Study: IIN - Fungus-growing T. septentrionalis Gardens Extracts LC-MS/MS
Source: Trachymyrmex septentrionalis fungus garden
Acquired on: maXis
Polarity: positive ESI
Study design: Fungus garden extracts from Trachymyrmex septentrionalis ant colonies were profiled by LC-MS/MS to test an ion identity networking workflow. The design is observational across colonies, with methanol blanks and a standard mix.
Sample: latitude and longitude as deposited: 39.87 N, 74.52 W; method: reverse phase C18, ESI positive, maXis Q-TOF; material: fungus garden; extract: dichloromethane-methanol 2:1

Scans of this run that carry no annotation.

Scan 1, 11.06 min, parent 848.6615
171.116 [3], 291.188 [4], 298.967 [4], 351.214 [3], 382.234 [3], 432.360 [4], 709.559 [3], 709.617 [6], 713.579 [3], 734.517 [5], 760.343 [3], 780.602 [4], 787.626 [4], 810.601 [3], 844.671 [3], 845.663 [6], 846.663 [18], 848.663 [100]

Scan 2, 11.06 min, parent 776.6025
156.066 [6], 165.081 [6], 183.099 [6], 274.117 [6], 363.248 [7], 382.228 [8], 406.246 [15], 499.325 [6], 600.555 [6], 689.582 [7], 705.511 [7], 708.149 [6], 708.604 [100], 709.607 [32], 710.597 [15], 759.609 [6], 773.524 [6], 774.619 [7]

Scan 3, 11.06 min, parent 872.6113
115.106 [27], 142.942 [28], 173.157 [18], 190.900 [34], 218.917 [20], 226.949 [22], 350.187 [17], 386.147 [19], 443.368 [20], 573.455 [18], 591.197 [21], 610.464 [21], 647.614 [19], 697.557 [21], 735.562 [32], 869.653 [32], 870.601 [33], 872.613 [100]

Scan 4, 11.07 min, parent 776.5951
167.097 [7], 200.089 [7], 277.133 [6], 319.225 [7], 323.210 [6], 374.861 [6], 392.237 [11], 406.238 [9], 408.257 [8], 453.291 [7], 588.406 [6], 597.265 [9], 708.606 [100], 709.601 [48], 710.570 [7], 712.649 [7], 774.633 [7], 776.591 [13]

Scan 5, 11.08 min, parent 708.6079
219.167 [13], 334.962 [12], 340.272 [15], 385.324 [12], 421.309 [15], 437.326 [11], 550.330 [11], 569.503 [10], 583.459 [13], 637.507 [16], 655.464 [14], 663.514 [13], 705.540 [10], 705.600 [11], 706.144 [47], 706.552 [22], 706.816 [16], 708.615 [100]

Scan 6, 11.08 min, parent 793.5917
173.003 [21], 173.113 [20], 177.161 [17], 245.143 [15], 320.863 [17], 395.215 [15], 477.382 [18], 515.376 [20], 708.628 [15], 716.573 [15], 722.619 [17], 744.609 [15], 790.585 [16], 790.654 [17], 791.528 [17], 791.571 [25], 791.648 [47], 793.602 [100]

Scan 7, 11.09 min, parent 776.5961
133.101 [22], 184.077 [18], 231.038 [12], 260.166 [11], 293.216 [16], 366.261 [11], 420.263 [13], 564.982 [14], 604.446 [14], 653.538 [12], 708.607 [100], 709.619 [63], 710.612 [14], 772.571 [14], 773.597 [14], 773.652 [11], 774.554 [16], 774.600 [13]

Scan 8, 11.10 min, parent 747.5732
178.060 [3], 211.087 [3], 222.086 [3], 225.136 [3], 349.198 [6], 351.209 [3], 463.326 [4], 505.328 [4], 521.296 [4], 521.319 [4], 523.323 [10], 633.444 [7], 635.455 [16], 636.445 [10], 677.582 [3], 725.485 [3], 745.560 [20], 747.574 [100]

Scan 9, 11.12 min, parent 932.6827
158.963 [17], 163.070 [18], 214.162 [17], 227.123 [17], 282.098 [16], 312.249 [15], 334.125 [18], 340.196 [16], 357.140 [16], 479.218 [19], 657.291 [16], 755.673 [17], 862.606 [17], 928.666 [35], 929.687 [61], 930.694 [33], 931.125 [37], 932.672 [100]

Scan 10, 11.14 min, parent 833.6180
109.099 [8], 121.102 [11], 173.071 [9], 175.030 [9], 196.142 [9], 537.346 [18], 619.528 [9], 644.214 [9], 739.575 [8], 747.615 [9], 763.602 [9], 764.635 [9], 765.648 [12], 767.547 [10], 767.777 [12], 830.649 [15], 831.640 [13], 833.623 [100]

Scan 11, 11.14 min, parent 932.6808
140.979 [16], 164.918 [18], 176.972 [24], 254.978 [16], 317.207 [21], 333.196 [19], 394.214 [17], 409.319 [18], 412.225 [18], 471.300 [16], 503.289 [23], 565.418 [18], 633.402 [16], 758.006 [15], 859.483 [16], 929.696 [68], 930.676 [19], 932.669 [100]

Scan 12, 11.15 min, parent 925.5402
551.205 [28], 553.211 [10], 569.225 [15], 570.220 [8], 597.252 [8], 601.227 [13], 602.248 [8], 627.206 [12], 628.223 [11], 629.229 [14], 645.232 [100], 646.225 [40], 647.245 [25], 648.255 [16], 683.275 [11], 907.529 [9], 923.521 [49], 925.535 [44]
